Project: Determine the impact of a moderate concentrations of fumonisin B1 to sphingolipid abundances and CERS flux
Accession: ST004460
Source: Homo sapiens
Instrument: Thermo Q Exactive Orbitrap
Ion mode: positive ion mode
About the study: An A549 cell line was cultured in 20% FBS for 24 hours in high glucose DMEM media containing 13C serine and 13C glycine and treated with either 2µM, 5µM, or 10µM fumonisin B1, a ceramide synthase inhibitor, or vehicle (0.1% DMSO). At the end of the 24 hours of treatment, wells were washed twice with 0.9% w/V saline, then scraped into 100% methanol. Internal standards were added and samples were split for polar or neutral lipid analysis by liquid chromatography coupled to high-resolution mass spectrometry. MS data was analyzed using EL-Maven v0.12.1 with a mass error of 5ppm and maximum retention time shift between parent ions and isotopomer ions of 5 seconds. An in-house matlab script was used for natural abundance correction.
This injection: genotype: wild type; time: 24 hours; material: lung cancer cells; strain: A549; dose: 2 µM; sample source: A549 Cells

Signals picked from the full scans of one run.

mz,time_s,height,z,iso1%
1508.098,700,5.1e5,-,-
1484.151,700,3.4e5,-,-
730.574,700,1.0e6,-,-
1530.090,700,6.7e5,1,123
1072.308,700,5.1e5,1,107
726.535,700,4.7e5,-,-
1506.049,700,4.2e5,1,74
1503.199,700,3.3e5,-,-
649.519,701,1.8e6,1,56
1549.102,701,1.7e6,-,-
846.541,701,1.1e6,1,49
1495.095,701,8.7e5,1,50
880.582,701,2.8e5,-,-
321.173,701,2.3e5,-,-
1497.163,701,1.8e6,1,111
1509.162,701,1.3e6,1,124
1598.114,701,9.8e5,1,90
1642.175,701,8.1e5,-,-
1489.101,701,6.6e5,-,-
1455.116,701,5.5e5,-,-
1455.913,701,3.9e5,-,-
1496.145,701,2.7e5,-,-
788.597,702,9.2e5,-,-
812.521,702,7.1e5,1,65
728.522,702,4.4e5,-,-
1488.044,702,4.3e5,1,88
1535.178,702,1.7e6,1,58
1556.106,702,7.2e5,1,84
842.590,702,6.7e5,-,-
564.507,702,4.9e5,-,-
489.415,702,4.4e5,-,-
1468.121,702,4.3e5,-,-
1483.144,702,3.2e5,-,-
1526.107,703,1.7e6,-,-
1514.059,703,8.1e5,-,-
1604.163,703,7.1e5,1,65
544.457,703,6.6e5,-,-
1556.062,703,5.6e5,1,107
779.541,703,5.2e5,-,-
1463.126,703,4.9e5,-,-
1456.121,703,4.7e5,-,-
608.512,703,3.3e5,-,-
1561.108,703,2.8e5,-,-
778.574,703,8.8e5,1,61
705.581,703,8.0e5,-,-
1484.059,703,3.9e5,-,-
721.612,704,1.2e6,1,50
1508.064,704,1.2e6,1,96
563.504,704,1.1e6,-,-
719.606,704,7.6e5,1,63
839.632,704,7.0e5,1,56
908.616,704,5.9e5,-,-
1554.051,704,4.2e5,-,-
814.572,704,4.1e5,-,-
371.315,704,3.9e5,-,-
624.418,704,3.0e5,-,-
872.772,704,2.7e5,-,-
1462.120,704,6.0e5,-,-
922.787,704,4.2e5,-,-
533.493,705,8.5e5,1,48
668.619,705,8.4e5,1,55
1440.044,705,8.0e5,1,104
1176.331,705,5.1e5,-,-
1643.183,705,4.4e5,-,-
627.536,705,3.4e5,-,-
859.283,705,3.1e5,-,-
823.544,705,6.9e5,-,-
531.462,705,6.8e5,-,-
780.590,706,1.9e6,1,57
738.541,706,1.2e6,1,57
1464.138,706,6.3e5,1,107
859.331,706,4.0e5,-,-
517.447,706,3.9e5,-,-
753.588,706,1.5e6,1,33
723.661,706,1.1e6,1,58
1506.902,706,8.5e5,1,81
940.682,706,6.1e5,-,-
696.494,706,5.6e5,1,42
1175.331,706,4.4e5,2,104
1499.136,706,4.4e5,-,-
503.431,706,3.4e5,-,-
1557.166,707,1.9e6,1,59
1580.162,707,1.5e6,1,84
822.541,707,9.2e5,-,-
1606.176,707,6.3e5,1,86
1488.138,707,4.8e5,-,-
799.594,707,4.6e5,-,-
1281.841,707,1.1e6,1,95
392.191,707,7.9e5,-,-
816.554,707,5.9e5,-,-
812.556,707,5.2e5,-,-
522.515,708,1.8e6,1,41
1477.101,708,1.5e6,1,69
521.512,708,1.4e6,-,-
1524.139,708,1.2e6,1,74
1450.122,708,1.1e6,1,99
1490.153,708,7.0e5,1,93
540.526,708,6.4e5,-,-
894.257,708,6.0e5,-,-
752.519,708,5.6e5,-,-
1465.169,708,4.7e5,1,144
1472.144,709,1.2e6,-,-
538.519,709,1.1e6,-,-
1408.075,709,8.5e5,1,74
1601.135,709,4.2e5,-,-
589.519,709,1.3e6,1,50
818.591,709,1.3e6,-,-
778.537,709,9.6e5,-,-
633.581,709,9.1e5,1,62
651.534,709,5.8e5,-,-
772.527,710,1.8e6,1,54
1532.106,710,1.2e6,1,114
1464.101,710,1.1e6,1,99
1514.058,710,7.7e5,-,-
1556.105,710,7.4e5,1,79
1504.072,710,6.3e5,1,91
1485.155,710,5.1e5,-,-
444.420,710,4.8e5,-,-
1515.062,710,1.4e6,1,94
1496.049,710,1.0e6,1,130
1476.138,710,1.0e6,-,-
790.525,710,9.4e5,-,-
1550.154,710,9.3e5,1,90
858.279,710,8.3e5,-,-
1583.125,710,6.0e5,-,-
697.477,710,4.2e5,-,-
884.616,711,1.5e6,1,52
1520.105,711,8.2e5,1,95
818.568,711,7.9e5,-,-
385.273,711,5.8e5,-,-
788.557,711,1.9e6,1,47
551.503,711,1.2e6,1,37
1490.106,711,1.2e6,1,86
613.519,711,1.1e6,1,49
814.573,711,8.3e5,-,-
794.627,711,7.6e5,-,-
847.604,711,6.4e5,-,-
891.301,711,6.1e5,-,-
874.274,711,5.7e5,-,-
1490.058,712,1.6e6,1,82
1477.143,712,7.5e5,-,-
1490.908,712,7.1e5,1,132
1558.121,712,1.7e6,1,104
863.306,712,1.1e6,-,-
1496.105,712,1.0e6,1,144
1442.097,712,9.0e5,1,110
1576.169,712,8.5e5,1,74
1470.031,712,7.8e5,-,-
1478.059,712,6.4e5,1,99
1454.062,712,5.0e5,-,-
484.282,713,1.1e6,-,-
1424.048,713,7.7e5,1,125
361.273,713,1.3e6,-,-
1434.091,713,5.9e5,-,-
1506.090,714,2.0e6,1,75
2208.625,714,1.1e6,-,-
1267.853,714,9.0e5,-,-
1466.151,714,8.5e5,-,-
355.070,714,6.8e5,-,-
757.622,714,1.1e6,-,-
2243.679,714,1.0e6,1,125
1865.396,715,1.8e6,-,-
1513.627,715,1.5e6,-,-
1498.160,715,6.5e5,-,-
1265.845,715,1.3e6,-,-
1331.157,715,1.1e6,-,-
535.558,715,8.3e5,-,-
1493.127,715,7.1e5,-,-
2262.714,716,1.6e6,-,-
552.563,716,8.8e5,-,-
1541.576,716,1.2e6,-,-
1861.902,716,1.1e6,-,-
2280.746,717,1.6e6,1,94
798.258,717,1.3e6,-,-
1584.185,717,8.2e5,-,-
1151.365,717,1.9e6,2,157
1899.950,717,1.2e6,2,144
663.454,717,5.9e5,-,-
771.574,718,1.7e6,2,80
728.551,718,1.9e6,-,-
1436.068,718,1.9e6,1,113
1475.069,718,9.5e5,1,102
780.553,719,1.9e6,1,52
731.578,719,1.4e6,-,-
734.625,719,1.2e6,-,-
712.527,719,1.1e6,-,-
569.300,719,7.7e5,-,-
1579.188,720,1.1e6,-,-
390.276,720,7.0e5,-,-
910.632,720,1.4e6,-,-
691.598,720,1.1e6,-,-
1560.135,720,9.8e5,-,-
1533.108,720,7.9e5,-,-
817.592,720,7.6e5,-,-
1550.643,720,6.3e5,-,-
848.618,721,1.3e6,-,-
1492.171,721,8.5e5,-,-
314.305,721,3.7e5,-,-
757.558,721,9.3e5,-,-
783.638,721,8.7e5,-,-
785.086,721,5.1e5,-,-
856.583,722,1.2e6,1,68
754.567,722,9.4e5,-,-
812.274,722,8.7e5,-,-
822.755,722,8.3e5,-,-
1562.149,722,7.9e5,-,-
1177.883,722,7.5e5,-,-
1500.130,722,6.4e5,-,-
849.619,722,7.6e5,-,-
757.594,722,6.8e5,-,-
911.636,723,8.6e5,-,-
547.400,723,7.0e5,-,-
611.540,723,6.3e5,-,-
844.653,723,4.7e5,-,-
1462.086,723,1.3e6,1,85
1524.136,723,1.1e6,1,80
1510.081,723,5.4e5,-,-
1552.129,724,1.7e6,1,125
620.566,724,1.5e6,1,42
1465.044,724,7.6e5,-,-
814.536,724,6.8e5,-,-
762.544,724,1.7e6,-,-
1536.187,724,1.2e6,-,-
1608.193,724,5.5e5,-,-
564.579,725,2.6e5,-,-
1646.210,725,1.4e6,1,73
756.590,725,1.3e6,-,-
1604.158,725,9.4e5,1,100
1493.131,725,8.3e5,-,-
1644.192,725,5.4e5,-,-
587.551,725,5.4e5,-,-
679.448,725,5.2e5,-,-
707.541,725,4.9e5,-,-
580.604,725,4.6e5,-,-
948.802,725,4.5e5,-,-
1562.103,726,1.2e6,-,-
814.611,726,1.1e6,-,-
1523.114,726,9.6e5,-,-
763.547,726,8.3e5,-,-
623.386,726,6.2e5,-,-
1577.133,726,5.1e5,-,-
788.332,726,1.3e6,1,39
563.576,726,1.1e6,-,-
1602.143,726,5.7e5,-,-
1493.077,726,5.4e5,-,-
1483.093,726,5.3e5,-,-
1896.392,726,4.2e5,-,-
773.615,726,3.7e5,-,-
1545.161,727,1.8e6,-,-
781.593,727,1.2e6,-,-
1529.175,727,7.7e5,-,-
1931.911,727,4.6e5,-,-
1584.196,727,1.5e6,1,81
712.608,727,1.1e6,1,61
1560.092,727,1.1e6,1,76
1478.154,727,1.1e6,1,64
1506.089,727,7.9e5,1,145
2306.656,727,6.3e5,-,-
1923.388,727,6.3e5,-,-
341.305,727,5.7e5,-,-
932.259,727,5.6e5,-,-
1910.891,727,5.3e5,-,-
879.658,727,4.1e5,-,-
1563.109,728,1.1e6,1,75
714.543,728,1.1e6,-,-
1559.088,728,6.3e5,-,-
848.556,728,5.1e5,-,-
1175.834,728,4.0e5,-,-
1504.173,728,1.6e6,1,117
703.575,728,4.8e5,-,-
2309.673,728,4.4e5,-,-
1930.908,728,4.2e5,-,-
647.423,728,3.5e5,-,-
568.297,729,1.9e6,-,-
886.633,729,1.2e6,1,63
1518.144,729,6.9e5,-,-
807.609,729,5.7e5,-,-
597.525,729,5.7e5,-,-
716.559,729,4.6e5,-,-
1562.200,729,1.3e6,-,-
1480.167,729,1.2e6,-,-
1606.169,729,9.9e5,1,103
1446.086,729,6.0e5,-,-
1492.170,729,6.0e5,-,-
1503.112,729,5.3e5,-,-
1544.102,729,4.2e5,1,83
980.865,729,3.6e5,-,-
699.679,730,1.7e6,1,50
559.518,730,9.9e5,1,49
376.395,730,9.5e5,-,-
818.570,730,8.7e5,1,70
1563.157,730,6.5e5,-,-
799.545,730,3.4e5,-,-
715.547,731,5.6e5,-,-
1566.133,731,4.8e5,-,-
771.637,731,4.5e5,-,-
1438.156,731,3.7e5,-,-
1610.210,731,1.1e6,1,89
1542.151,731,9.9e5,-,-
730.538,731,4.1e5,-,-
606.554,731,4.0e5,-,-
846.597,731,3.1e5,-,-
1441.178,731,3.0e5,-,-
378.212,731,2.9e5,-,-
1565.225,732,1.7e6,1,83
1648.221,732,9.4e5,1,56
1494.185,732,8.7e5,1,103
793.570,732,6.1e5,-,-
1499.216,732,1.1e6,1,63
1591.239,732,1.1e6,1,71
1550.195,732,1.0e6,1,55
1615.243,732,9.2e5,1,111
678.544,732,8.5e5,-,-
1524.181,732,7.7e5,-,-
1502.108,732,6.7e5,-,-
816.551,732,6.1e5,1,74
1531.188,733,1.8e6,-,-
1553.228,733,1.5e6,1,102
1586.206,733,1.5e6,1,72
1539.208,733,1.4e6,1,65
801.647,733,1.3e6,1,72
585.525,733,1.2e6,-,-
754.536,733,9.2e5,-,-
817.590,733,7.1e5,-,-
1558.258,733,6.8e5,1,108
1580.203,733,5.8e5,-,-
1500.139,733,5.5e5,1,126
906.678,733,4.7e5,-,-
653.551,733,2.0e6,1,46
1513.142,733,1.1e6,-,-
1530.186,733,9.6e5,-,-
1511.180,733,8.4e5,1,66
806.606,733,8.1e5,-,-
1516.212,733,3.6e5,-,-
1488.136,734,1.3e6,1,110
1523.220,734,1.3e6,1,70
1556.202,734,9.7e5,1,99
1464.175,734,5.0e5,-,-
874.632,734,4.8e5,-,-
1642.262,734,4.5e5,-,-
1497.159,734,4.4e5,-,-
1604.244,734,4.2e5,-,-
1528.162,734,4.0e5,-,-
1532.198,734,1.7e6,-,-
828.642,734,1.2e6,-,-
1446.130,734,1.1e6,-,-
1518.187,734,1.1e6,1,70
755.540,734,4.7e5,-,-
803.655,734,4.5e5,-,-
1461.107,734,4.5e5,-,-
1471.135,734,4.4e5,-,-
1452.080,734,4.2e5,-,-
1485.107,734,3.6e5,-,-
907.682,734,3.0e5,-,-
782.547,734,2.9e5,-,-
764.560,735,1.9e6,1,47
1481.171,735,1.9e6,1,99
851.630,735,1.7e6,1,57
1476.138,735,1.5e6,1,77
1472.100,735,1.4e6,1,107
1428.080,735,1.1e6,1,86
1439.122,735,1.1e6,1,91
1498.113,735,9.8e5,-,-
905.675,735,6.8e5,-,-
1447.093,735,6.6e5,1,72
1434.091,735,6.3e5,1,94
1555.187,735,4.6e5,-,-
1422.128,735,4.1e5,-,-
1462.122,735,1.5e6,1,89
364.261,735,1.2e6,-,-
1525.231,735,1.1e6,1,82
339.289,735,8.9e5,-,-
1426.064,735,6.8e5,1,97
1447.133,736,1.0e6,-,-
696.651,736,6.0e5,-,-
847.623,736,5.2e5,-,-
1741.568,736,1.9e6,1,84
580.496,736,1.8e6,1,34
332.321,736,1.6e6,-,-
1533.204,736,1.2e6,-,-
898.252,736,1.2e6,1,27
646.582,736,7.9e5,-,-
462.298,736,5.4e5,-,-
1527.154,736,5.0e5,-,-
1472.143,736,4.4e5,1,85
1576.250,736,4.3e5,-,-
844.622,736,3.6e5,-,-
797.652,737,1.5e6,1,48
1454.096,737,1.4e6,1,104
802.576,737,8.4e5,1,69
1474.110,737,7.6e5,1,64
1502.152,737,6.7e5,1,96
661.614,737,5.6e5,-,-
692.634,737,4.6e5,-,-
928.745,737,4.0e5,-,-
503.431,737,3.5e5,-,-
506.442,737,3.3e5,-,-
1466.188,737,3.0e5,-,-
1558.216,737,1.9e6,1,94
827.664,737,1.8e6,1,66
